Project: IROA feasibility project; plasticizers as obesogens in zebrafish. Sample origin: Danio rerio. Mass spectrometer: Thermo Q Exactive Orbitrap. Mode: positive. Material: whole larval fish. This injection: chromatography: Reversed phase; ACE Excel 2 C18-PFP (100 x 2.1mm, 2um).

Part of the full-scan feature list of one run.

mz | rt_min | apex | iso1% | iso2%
99.513 | 7.22 | 3.6e5 | - | -
138.091 | 7.22 | 5.8e4 | - | -
431.178 | 7.23 | 2.7e5 | 45 | -
300.436 | 7.23 | 1.1e5 | 50 | -
203.091 | 7.23 | 6.6e4 | - | -
181.084 | 7.24 | 1.1e5 | 8 | -
141.091 | 7.24 | 9.7e4 | - | -
70.514 | 7.24 | 4.8e4 | - | -
83.037 | 7.26 | 7.8e4 | - | -
186.019 | 7.26 | 5.6e4 | - | -
138.128 | 7.26 | 5.3e4 | - | -
90.550 | 7.26 | 8.3e4 | - | -
90.521 | 7.27 | 8.7e4 | - | -
82.022 | 7.28 | 1.4e5 | - | -
102.091 | 7.28 | 1.0e5 | - | -
438.184 | 7.28 | 5.4e4 | 38 | -
73.532 | 7.29 | 5.7e4 | - | -
83.517 | 7.29 | 5.4e4 | - | -
177.113 | 7.29 | 9.2e4 | 20 | -
353.219 | 7.29 | 4.7e4 | 25 | -
173.030 | 7.30 | 5.8e4 | - | -
96.526 | 7.30 | 5.4e4 | - | -
238.415 | 7.31 | 2.3e5 | 33 | -
675.281 | 7.31 | 1.1e5 | 31 | 8
206.102 | 7.31 | 4.7e4 | - | -
74.060 | 7.31 | 1.3e5 | - | -
357.117 | 7.31 | 8.8e4 | 42 | -
147.031 | 7.32 | 4.6e4 | - | -
305.156 | 7.33 | 2.7e5 | 14 | -
283.174 | 7.33 | 2.6e5 | 14 | -
161.064 | 7.33 | 1.0e5 | 14 | -
229.154 | 7.33 | 5.2e4 | - | -
90.507 | 7.33 | 5.1e4 | - | -
90.504 | 7.34 | 9.1e4 | - | -
183.101 | 7.34 | 7.7e4 | - | -
209.078 | 7.34 | 4.3e4 | - | -
223.093 | 7.35 | 2.2e5 | 11 | -
82.022 | 7.35 | 1.3e5 | - | -
83.037 | 7.35 | 7.5e4 | - | -
345.152 | 7.36 | 1.2e5 | 33 | -
225.109 | 7.36 | 8.9e4 | - | -
90.502 | 7.36 | 7.9e4 | - | -
83.536 | 7.37 | 1.0e5 | - | -
70.514 | 7.37 | 5.3e4 | - | -
90.550 | 7.37 | 8.0e4 | - | -
111.522 | 7.37 | 4.5e4 | - | -
198.120 | 7.38 | 5.4e4 | - | -
139.123 | 7.38 | 7.9e4 | - | -
180.051 | 7.39 | 2.1e5 | 28 | -
167.034 | 7.39 | 8.9e4 | - | -
137.515 | 7.39 | 7.2e4 | - | -
174.516 | 7.39 | 6.6e4 | - | -
108.518 | 7.39 | 6.2e4 | - | -
155.526 | 7.39 | 5.0e4 | - | -
192.138 | 7.39 | 3.9e5 | 14 | -
196.026 | 7.39 | 3.5e5 | 19 | -
613.171 | 7.39 | 3.4e5 | 27 | -
341.155 | 7.39 | 2.6e5 | 17 | -
591.191 | 7.39 | 2.6e5 | 30 | 6
334.054 | 7.39 | 2.3e5 | 16 | 11
462.617 | 7.39 | 2.1e5 | 36 | -
111.541 | 7.39 | 1.3e5 | - | -
108.536 | 7.39 | 1.2e5 | - | -
218.066 | 7.39 | 1.0e5 | - | -
194.067 | 7.39 | 9.9e4 | - | -
199.041 | 7.39 | 6.8e4 | - | -
216.515 | 7.39 | 6.5e4 | - | -
208.082 | 7.39 | 6.4e4 | - | -
340.063 | 7.39 | 6.0e4 | - | -
189.056 | 7.39 | 5.3e4 | 30 | -
91.543 | 7.39 | 4.9e4 | - | -
610.165 | 7.39 | 4.6e4 | 62 | -
435.159 | 7.39 | 4.6e4 | - | -
97.029 | 7.39 | 4.5e4 | - | -
232.154 | 7.40 | 2.3e5 | 13 | -
219.075 | 7.40 | 1.1e5 | - | -
323.058 | 7.40 | 6.8e4 | 30 | -
254.088 | 7.40 | 6.1e4 | - | -
629.138 | 7.40 | 5.7e4 | - | -
178.543 | 7.40 | 5.4e4 | - | -
175.021 | 7.40 | 4.6e4 | - | -
113.036 | 7.40 | 4.5e4 | - | -
292.544 | 7.40 | 4.4e4 | - | -
190.036 | 7.40 | 1.2e5 | 22 | -
199.128 | 7.40 | 6.0e4 | - | -
302.194 | 7.40 | 1.3e5 | 16 | -
222.148 | 7.41 | 5.5e4 | - | -
301.118 | 7.41 | 5.0e4 | - | -
91.524 | 7.44 | 1.1e5 | - | -
96.526 | 7.44 | 4.7e4 | - | -
90.521 | 7.44 | 8.3e4 | - | -
83.037 | 7.44 | 7.1e4 | - | -
314.179 | 7.45 | 6.7e4 | 16 | -
113.096 | 7.45 | 5.2e4 | - | -
319.136 | 7.45 | 5.0e4 | - | -
77.999 | 7.45 | 6.8e4 | - | -
122.547 | 7.46 | 3.3e5 | - | -
70.514 | 7.47 | 4.7e4 | - | -
156.042 | 7.48 | 2.9e5 | - | -
223.108 | 7.48 | 3.5e5 | 11 | -
152.947 | 7.48 | 4.9e4 | - | -
385.171 | 7.49 | 4.4e4 | - | -
299.146 | 7.50 | 4.7e4 | - | -
82.022 | 7.51 | 1.5e5 | - | -
102.062 | 7.51 | 5.2e4 | - | -
136.112 | 7.51 | 5.1e4 | - | -
170.081 | 7.51 | 5.1e4 | - | -
197.078 | 7.52 | 4.9e4 | - | -
90.521 | 7.53 | 9.9e4 | - | -
239.125 | 7.53 | 4.7e4 | - | -
349.183 | 7.53 | 1.5e5 | 18 | -
327.200 | 7.53 | 1.4e5 | 15 | -
119.001 | 7.53 | 6.9e4 | - | -
186.019 | 7.53 | 5.5e4 | - | -
125.059 | 7.53 | 5.2e4 | - | -
90.549 | 7.54 | 1.1e5 | - | -
83.037 | 7.54 | 8.7e4 | - | -
83.517 | 7.54 | 6.9e4 | - | -
159.065 | 7.54 | 6.9e4 | - | -
102.061 | 7.54 | 4.4e4 | - | -
171.065 | 7.54 | 9.2e4 | 11 | -
83.536 | 7.55 | 9.4e4 | - | -
132.102 | 7.55 | 5.9e4 | - | -
138.122 | 7.55 | 4.4e4 | - | -
228.133 | 7.56 | 1.5e5 | - | -
220.116 | 7.56 | 7.6e4 | 18 | -
313.162 | 7.56 | 4.5e4 | - | -
116.107 | 7.56 | 5.6e4 | - | -
94.521 | 7.56 | 5.1e4 | - | -
294.083 | 7.57 | 2.7e5 | 12 | -
196.037 | 7.57 | 6.8e4 | - | -
73.532 | 7.57 | 6.4e4 | - | -
70.514 | 7.57 | 4.7e4 | - | -
83.037 | 7.57 | 7.5e4 | - | -
187.032 | 7.57 | 5.5e4 | - | -
82.022 | 7.58 | 1.7e5 | - | -
194.175 | 7.58 | 1.4e5 | - | -
73.065 | 7.58 | 1.3e5 | - | -
215.125 | 7.58 | 9.5e4 | - | -
224.091 | 7.58 | 8.6e4 | - | -
166.144 | 7.58 | 8.5e4 | - | -
123.554 | 7.58 | 7.5e4 | - | -
131.106 | 7.59 | 1.4e5 | 10 | -
117.091 | 7.59 | 1.1e5 | - | -
243.182 | 7.59 | 5.6e4 | 41 | -
230.150 | 7.59 | 5.3e4 | - | -
111.522 | 7.59 | 5.1e4 | - | -
91.524 | 7.59 | 1.2e5 | - | -
169.086 | 7.61 | 2.9e5 | 10 | -
110.522 | 7.61 | 1.1e5 | - | -
90.549 | 7.61 | 9.1e4 | - | -
204.122 | 7.61 | 6.1e4 | - | -
102.060 | 7.61 | 4.7e4 | - | -
209.078 | 7.61 | 1.2e5 | 9 | -
102.006 | 7.62 | 4.8e4 | - | -
90.503 | 7.62 | 9.3e4 | - | -
171.065 | 7.62 | 4.6e4 | - | -
195.099 | 7.62 | 4.5e4 | - | -
264.141 | 7.63 | 7.0e4 | 23 | -
257.147 | 7.63 | 5.8e4 | - | -
225.109 | 7.63 | 5.7e4 | - | -
109.522 | 7.63 | 5.0e4 | - | -
313.162 | 7.64 | 1.5e5 | - | -
113.017 | 7.64 | 5.2e4 | - | -
193.100 | 7.64 | 3.2e5 | - | -
89.507 | 7.64 | 2.3e5 | - | -
76.030 | 7.64 | 1.4e5 | - | -
100.529 | 7.64 | 7.0e4 | - | -
163.116 | 7.64 | 5.7e4 | - | -
130.966 | 7.65 | 3.6e5 | - | -
246.073 | 7.65 | 3.1e5 | - | -
108.536 | 7.65 | 2.3e5 | - | -
144.049 | 7.65 | 1.4e5 | - | -
119.090 | 7.65 | 1.2e5 | - | -
209.043 | 7.65 | 1.0e5 | - | -
229.091 | 7.65 | 9.7e4 | - | -
133.084 | 7.65 | 8.0e4 | - | -
173.079 | 7.65 | 7.5e4 | - | -
118.065 | 7.65 | 7.4e4 | - | -
119.071 | 7.65 | 3.8e5 | - | -
415.224 | 7.65 | 3.8e5 | 38 | -
300.086 | 7.65 | 3.3e5 | - | -
153.054 | 7.65 | 2.9e5 | - | -
111.541 | 7.65 | 2.4e5 | - | -
75.030 | 7.65 | 1.9e5 | - | -
79.520 | 7.65 | 1.3e5 | - | -
445.223 | 7.65 | 1.3e5 | - | -
248.123 | 7.65 | 1.0e5 | - | -
461.188 | 7.65 | 9.0e4 | - | -
144.081 | 7.65 | 7.8e4 | - | -
145.084 | 7.65 | 5.0e4 | - | -
153.106 | 7.65 | 3.0e5 | - | -
147.100 | 7.65 | 2.7e5 | - | -
148.057 | 7.65 | 2.3e5 | - | -
200.104 | 7.65 | 2.0e5 | - | -
260.098 | 7.65 | 1.9e5 | - | -
126.990 | 7.65 | 1.1e5 | - | -
154.087 | 7.65 | 9.7e4 | - | -
676.312 | 7.65 | 4.5e4 | - | -
76.030 | 7.66 | 3.4e5 | - | -
430.259 | 7.66 | 3.3e5 | - | -
163.095 | 7.66 | 3.2e5 | - | -
117.057 | 7.66 | 2.2e5 | - | -
197.102 | 7.66 | 2.2e5 | - | -
181.097 | 7.66 | 2.0e5 | - | -
146.091 | 7.66 | 2.0e5 | - | -
422.237 | 7.66 | 1.8e5 | - | -
292.067 | 7.66 | 1.8e5 | - | -
211.117 | 7.66 | 1.6e5 | - | -
224.111 | 7.66 | 1.5e5 | - | -
168.121 | 7.66 | 1.5e5 | - | -
130.065 | 7.66 | 1.4e5 | - | -
412.205 | 7.66 | 1.3e5 | - | -
453.241 | 7.66 | 1.2e5 | - | -
235.106 | 7.66 | 1.2e5 | - | -
83.536 | 7.66 | 1.2e5 | - | -
164.561 | 7.66 | 9.8e4 | - | -
358.204 | 7.66 | 8.3e4 | - | -
172.073 | 7.66 | 7.1e4 | - | -
420.224 | 7.66 | 2.4e5 | 16 | -
124.084 | 7.66 | 2.1e5 | - | -
168.571 | 7.66 | 1.8e5 | - | -
159.091 | 7.66 | 1.5e5 | - | -
138.091 | 7.66 | 1.5e5 | - | -
85.076 | 7.66 | 1.3e5 | - | -
152.099 | 7.66 | 9.5e4 | - | -
117.066 | 7.66 | 4.4e4 | - | -
232.130 | 7.66 | 2.6e5 | - | -
146.060 | 7.66 | 1.3e5 | - | -
227.129 | 7.66 | 1.1e5 | - | -
70.514 | 7.66 | 7.4e4 | - | -
469.206 | 7.66 | 7.4e4 | - | -
268.127 | 7.67 | 8.1e4 | - | -
168.093 | 7.67 | 7.9e4 | - | -
164.994 | 7.67 | 6.2e4 | - | -
151.544 | 7.67 | 5.4e4 | - | -
215.803 | 7.67 | 5.1e4 | - | -
74.060 | 7.67 | 1.8e5 | - | -
113.035 | 7.67 | 7.5e4 | - | -
91.542 | 7.67 | 6.8e4 | - | -
313.162 | 7.67 | 5.3e4 | - | -
99.014 | 7.67 | 1.1e5 | - | -
108.517 | 7.67 | 7.8e4 | - | -
150.014 | 7.67 | 7.3e4 | - | -
97.029 | 7.67 | 6.5e4 | - | -
299.146 | 7.68 | 6.1e4 | - | -
177.957 | 7.68 | 5.2e4 | - | -
195.993 | 7.69 | 5.1e4 | - | -
257.147 | 7.69 | 5.0e4 | - | -
156.042 | 7.69 | 2.9e5 | - | -
281.135 | 7.70 | 9.8e4 | 12 | -
90.548 | 7.70 | 9.2e4 | - | -
102.060 | 7.70 | 5.1e4 | - | -
90.520 | 7.70 | 7.3e4 | - | -
195.099 | 7.70 | 4.4e4 | - | -
388.252 | 7.71 | 3.7e5 | 15 | -
124.076 | 7.71 | 2.0e5 | - | -
90.503 | 7.71 | 1.0e5 | - | -
371.226 | 7.71 | 8.5e4 | 17 | -
272.159 | 7.71 | 1.3e5 | - | -
264.141 | 7.71 | 1.2e5 | 18 | -
393.208 | 7.71 | 1.1e5 | 18 | -
83.517 | 7.71 | 6.1e4 | - | -
215.124 | 7.72 | 8.7e4 | - | -
90.506 | 7.72 | 7.2e4 | - | -
83.536 | 7.73 | 8.6e4 | - | -
329.156 | 7.74 | 8.9e4 | 17 | -
83.037 | 7.74 | 7.3e4 | - | -
82.022 | 7.74 | 1.7e5 | - | -
111.117 | 7.74 | 5.1e4 | - | -
83.037 | 7.75 | 7.2e4 | - | -
281.135 | 7.75 | 6.8e4 | 18 | -
173.030 | 7.75 | 5.5e4 | - | -
295.128 | 7.76 | 3.7e5 | 17 | -
90.506 | 7.76 | 8.3e4 | - | -
90.506 | 7.78 | 6.0e4 | - | -
243.182 | 7.79 | 1.5e5 | 35 | -
99.014 | 7.79 | 1.1e5 | - | -
73.532 | 7.79 | 8.4e4 | - | -
253.140 | 7.79 | 6.3e4 | - | -
195.968 | 7.79 | 4.9e4 | - | -
83.037 | 7.79 | 6.2e4 | - | -
90.503 | 7.81 | 9.7e4 | - | -
119.013 | 7.81 | 6.4e4 | - | -
89.507 | 7.81 | 2.1e5 | - | -
83.037 | 7.81 | 7.1e4 | - | -
258.143 | 7.82 | 2.2e5 | - | -
250.127 | 7.82 | 9.9e4 | 19 | -
90.550 | 7.82 | 9.3e4 | - | -
73.532 | 7.82 | 7.2e4 | - | -
402.232 | 7.83 | 5.2e4 | - | -
82.022 | 7.83 | 1.7e5 | - | -
91.524 | 7.83 | 1.3e5 | - | -
90.521 | 7.84 | 1.1e5 | - | -
119.001 | 7.84 | 6.5e4 | - | -
90.549 | 7.84 | 1.1e5 | - | -
127.075 | 7.84 | 8.1e4 | - | -
102.060 | 7.84 | 6.0e4 | - | -
154.990 | 7.85 | 8.9e4 | - | -
158.096 | 7.85 | 3.5e5 | 13 | -
125.059 | 7.85 | 9.2e4 | - | -
141.044 | 7.85 | 8.4e4 | - | -
432.280 | 7.86 | 2.3e5 | 21 | -
143.070 | 7.86 | 9.9e4 | - | -
437.237 | 7.86 | 5.5e4 | 22 | -
129.536 | 7.86 | 6.4e4 | - | -
415.251 | 7.86 | 5.2e4 | 25 | -
523.226 | 7.86 | 4.4e4 | - | -
267.120 | 7.87 | 2.5e5 | 14 | -
227.128 | 7.87 | 1.2e5 | - | -
283.094 | 7.87 | 4.4e4 | - | -
297.129 | 7.87 | 9.1e4 | 18 | -
102.006 | 7.87 | 5.9e4 | - | -
209.078 | 7.87 | 3.0e5 | 10 | -
169.086 | 7.87 | 2.5e5 | 10 | -
204.122 | 7.87 | 1.6e5 | 11 | -
187.097 | 7.87 | 5.2e4 | - | -
82.022 | 7.88 | 1.5e5 | - | -
232.154 | 7.88 | 5.4e4 | - | -
155.154 | 7.88 | 1.2e5 | 12 | -
90.507 | 7.88 | 7.3e4 | - | -
190.993 | 7.89 | 5.3e4 | - | -
157.054 | 7.89 | 5.5e4 | - | -
208.133 | 7.89 | 5.1e4 | - | -
74.060 | 7.90 | 1.9e5 | - | -
159.557 | 7.90 | 1.5e5 | 19 | -
281.136 | 7.90 | 1.1e5 | 14 | -
341.157 | 7.90 | 9.5e4 | 23 | -
201.124 | 7.90 | 4.4e4 | - | -
197.100 | 7.90 | 1.1e5 | - | -
223.093 | 7.90 | 6.7e4 | - | -
108.536 | 7.90 | 6.4e4 | - | -
171.065 | 7.90 | 6.3e4 | - | -
323.085 | 7.90 | 5.5e4 | - | -
218.984 | 7.90 | 5.3e4 | - | -
162.008 | 7.90 | 4.9e4 | - | -
100.029 | 7.90 | 1.8e5 | - | -
309.130 | 7.90 | 7.4e4 | - | -
183.101 | 7.90 | 7.2e4 | - | -
90.550 | 7.90 | 6.5e4 | - | -
77.999 | 7.90 | 6.3e4 | - | -
113.036 | 7.90 | 4.4e4 | - | -
239.125 | 7.91 | 6.7e4 | - | -
195.088 | 7.91 | 4.7e4 | - | -
147.030 | 7.92 | 4.4e4 | - | -
99.014 | 7.92 | 1.1e5 | - | -
90.521 | 7.92 | 9.6e4 | - | -
83.037 | 7.92 | 7.5e4 | - | -
90.548 | 7.93 | 1.1e5 | - | -
228.133 | 7.94 | 2.1e5 | - | -
194.045 | 7.94 | 1.4e5 | 9 | -
220.116 | 7.94 | 9.8e4 | 16 | -
82.022 | 7.94 | 1.7e5 | - | -
192.029 | 7.94 | 4.7e4 | - | -
173.081 | 7.95 | 8.3e4 | - | -
225.109 | 7.96 | 5.7e4 | - | -
89.507 | 7.97 | 2.0e5 | - | -
267.120 | 7.97 | 2.3e5 | 14 | -
309.130 | 7.97 | 5.7e4 | - | -
90.503 | 7.98 | 9.2e4 | - | -
337.088 | 7.98 | 7.0e4 | 14 | -
476.307 | 7.99 | 1.6e5 | 25 | -
211.094 | 7.99 | 4.6e4 | - | -
343.129 | 7.99 | 4.3e4 | - | -
83.517 | 8.00 | 6.9e4 | - | -
89.507 | 8.00 | 2.0e5 | - | -
251.088 | 8.00 | 4.8e4 | - | -
297.130 | 8.00 | 4.4e4 | - | -
91.524 | 8.01 | 1.3e5 | - | -
102.061 | 8.01 | 6.3e4 | - | -
267.120 | 8.03 | 2.4e5 | 13 | -
177.100 | 8.03 | 2.1e5 | 9 | -
227.128 | 8.03 | 1.5e5 | 11 | -
167.033 | 8.03 | 1.2e5 | 8 | -
271.115 | 8.03 | 1.0e5 | 12 | -
144.021 | 8.03 | 8.5e4 | - | -
200.175 | 8.03 | 7.2e4 | - | -
90.507 | 8.03 | 6.6e4 | - | -
262.165 | 8.03 | 5.0e4 | - | -
149.023 | 8.03 | 3.4e5 | 10 | -
128.107 | 8.03 | 8.3e4 | - | -
143.070 | 8.03 | 4.6e4 | - | -
91.024 | 8.04 | 2.1e5 | - | -
157.086 | 8.04 | 5.1e4 | - | -
86.060 | 8.04 | 4.5e4 | - | -
229.146 | 8.04 | 1.8e5 | 22 | -
197.078 | 8.04 | 1.6e5 | 11 | -
212.119 | 8.04 | 5.0e4 | - | -
99.044 | 8.04 | 5.0e4 | - | -
182.107 | 8.04 | 7.4e4 | 33 | -
102.062 | 8.04 | 5.7e4 | - | -
239.088 | 8.05 | 1.1e5 | 13 | -
83.536 | 8.05 | 8.7e4 | - | -
83.037 | 8.05 | 7.9e4 | - | -
341.157 | 8.06 | 5.1e4 | - | -
90.503 | 8.06 | 1.1e5 | - | -
82.022 | 8.07 | 1.8e5 | - | -
90.550 | 8.07 | 7.9e4 | - | -
185.080 | 8.07 | 6.4e4 | - | -
309.130 | 8.08 | 8.4e4 | 19 | -
